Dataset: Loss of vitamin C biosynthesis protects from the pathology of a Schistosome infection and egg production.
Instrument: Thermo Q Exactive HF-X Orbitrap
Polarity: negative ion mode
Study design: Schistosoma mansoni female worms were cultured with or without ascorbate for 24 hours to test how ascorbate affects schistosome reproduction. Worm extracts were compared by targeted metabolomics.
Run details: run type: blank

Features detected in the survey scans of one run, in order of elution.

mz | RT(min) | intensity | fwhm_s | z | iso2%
516.204 | 8.11 | 1.3e5 | 7 | - | -
87.010 | 8.11 | 8.1e4 | 25 | - | -
203.023 | 8.11 | 7.3e4 | 22 | - | -
216.051 | 8.13 | 1.0e6 | 18 | - | -
328.115 | 8.13 | 5.0e5 | 8 | - | -
168.836 | 8.13 | 4.1e5 | 10 | - | -
172.830 | 8.13 | 2.8e5 | 8 | - | -
172.061 | 8.13 | 1.9e5 | 13 | - | -
174.829 | 8.13 | 1.5e5 | 5 | - | -
496.128 | 8.13 | 1.2e5 | 8 | - | -
175.984 | 8.13 | 1.1e5 | 21 | - | -
138.987 | 8.13 | 8.2e4 | 6 | - | -
239.140 | 8.13 | 8.0e4 | 29 | - | -
367.105 | 8.13 | 7.0e4 | 6 | - | -
404.105 | 8.15 | 6.9e5 | 9 | 1 | -
483.133 | 8.15 | 4.1e5 | 10 | 1 | -
423.112 | 8.15 | 2.5e5 | 13 | - | -
499.107 | 8.15 | 2.2e5 | 10 | - | -
255.228 | 8.15 | 2.2e5 | 14 | - | -
95.980 | 8.15 | 1.7e5 | 53 | - | -
184.061 | 8.15 | 1.3e5 | 40 | - | -
238.109 | 8.15 | 1.1e5 | 42 | - | -
172.832 | 8.15 | 9.6e4 | 7 | - | -
545.183 | 8.15 | 9.5e4 | 8 | - | -
119.032 | 8.15 | 9.5e4 | 49 | - | -
363.091 | 8.15 | 9.2e4 | 11 | - | -
719.202 | 8.15 | 9.0e4 | 6 | - | -
474.146 | 8.17 | 1.5e6 | 11 | 1 | -
243.099 | 8.17 | 8.9e5 | 10 | 1 | -
437.097 | 8.17 | 4.8e5 | 13 | 1 | -
683.225 | 8.17 | 2.1e5 | 8 | - | -
213.088 | 8.17 | 1.6e5 | 9 | - | -
239.068 | 8.17 | 1.6e5 | 16 | - | -
559.199 | 8.17 | 1.1e5 | 9 | - | -
481.123 | 8.17 | 1.0e5 | 9 | - | -
216.135 | 8.17 | 9.1e4 | 8 | - | -
579.207 | 8.17 | 9.0e4 | 10 | - | -
588.262 | 8.17 | 7.1e4 | 5 | - | -
246.146 | 8.19 | 1.9e5 | 22 | - | -
173.045 | 8.19 | 1.6e5 | 47 | - | -
180.088 | 8.19 | 1.2e5 | 24 | - | -
318.131 | 8.19 | 1.1e5 | 8 | - | -
147.946 | 8.19 | 8.9e4 | 86 | - | -
361.003 | 8.19 | 8.3e4 | 15 | - | -
267.072 | 8.19 | 8.3e4 | 14 | - | -
100.004 | 8.19 | 8.2e4 | 46 | - | -
173.093 | 8.19 | 7.9e4 | 13 | - | -
171.077 | 8.19 | 7.7e4 | 39 | - | -
510.144 | 8.21 | 5.4e5 | 9 | 1 | -
526.118 | 8.21 | 2.4e5 | 9 | - | -
248.097 | 8.21 | 1.7e5 | 10 | - | -
534.139 | 8.21 | 1.4e5 | 8 | - | -
265.148 | 8.21 | 1.4e5 | 28 | - | -
407.167 | 8.21 | 1.2e5 | 10 | - | -
599.194 | 8.21 | 9.2e4 | 9 | - | -
215.056 | 8.21 | 8.7e4 | 35 | - | -
112.004 | 8.21 | 8.0e4 | 29 | - | -
168.028 | 8.23 | 1.5e6 | 8 | 1 | -
337.063 | 8.23 | 4.9e5 | 7 | - | -
191.020 | 8.23 | 3.4e5 | 24 | - | -
129.039 | 8.23 | 3.4e5 | 10 | - | -
353.037 | 8.23 | 3.1e5 | 6 | - | -
199.072 | 8.23 | 3.0e5 | 9 | - | -
303.083 | 8.23 | 2.6e5 | 17 | - | -
266.005 | 8.23 | 2.4e5 | 10 | - | -
499.204 | 8.23 | 1.8e5 | 10 | - | -
243.067 | 8.23 | 1.7e5 | 6 | - | -
306.077 | 8.23 | 1.4e5 | 13 | - | -
390.993 | 8.23 | 1.4e5 | 6 | - | -
297.153 | 8.23 | 1.3e5 | 18 | - | -
154.966 | 8.23 | 1.2e5 | 24 | - | -
205.072 | 8.23 | 1.0e5 | 18 | - | -
164.012 | 8.23 | 8.5e4 | 14 | - | -
189.040 | 8.23 | 8.4e4 | 38 | - | -
717.135 | 8.23 | 7.7e4 | 5 | - | -
241.961 | 8.23 | 7.6e4 | 6 | - | -
315.081 | 8.25 | 1.1e6 | 7 | 1 | -
320.011 | 8.25 | 4.1e5 | 8 | - | -
301.065 | 8.25 | 4.1e5 | 10 | - | -
375.019 | 8.25 | 3.9e5 | 7 | - | -
184.002 | 8.25 | 3.3e5 | 8 | - | -
128.037 | 8.25 | 3.3e5 | 7 | - | -
359.045 | 8.25 | 3.2e5 | 8 | - | -
331.055 | 8.25 | 2.8e5 | 7 | - | -
228.049 | 8.25 | 2.1e5 | 9 | - | -
147.043 | 8.25 | 1.7e5 | 10 | - | -
339.200 | 8.25 | 1.6e5 | 40 | - | -
241.145 | 8.25 | 8.4e4 | 42 | - | -
128.008 | 8.25 | 8.1e4 | 10 | - | -
244.023 | 8.25 | 7.4e4 | 7 | - | -
250.031 | 8.26 | 2.6e5 | 10 | - | -
283.257 | 8.26 | 1.1e5 | 5 | - | -
199.098 | 8.26 | 1.0e5 | 26 | - | -
317.039 | 8.26 | 8.7e4 | 9 | - | -
244.014 | 8.26 | 7.3e4 | 6 | - | -
323.047 | 8.26 | 7.2e4 | 10 | - | -
247.094 | 8.28 | 1.4e6 | 13 | - | -
296.038 | 8.28 | 1.1e5 | 9 | - | -
211.028 | 8.28 | 1.1e5 | 15 | - | -
134.047 | 8.28 | 8.5e4 | 51 | - | -
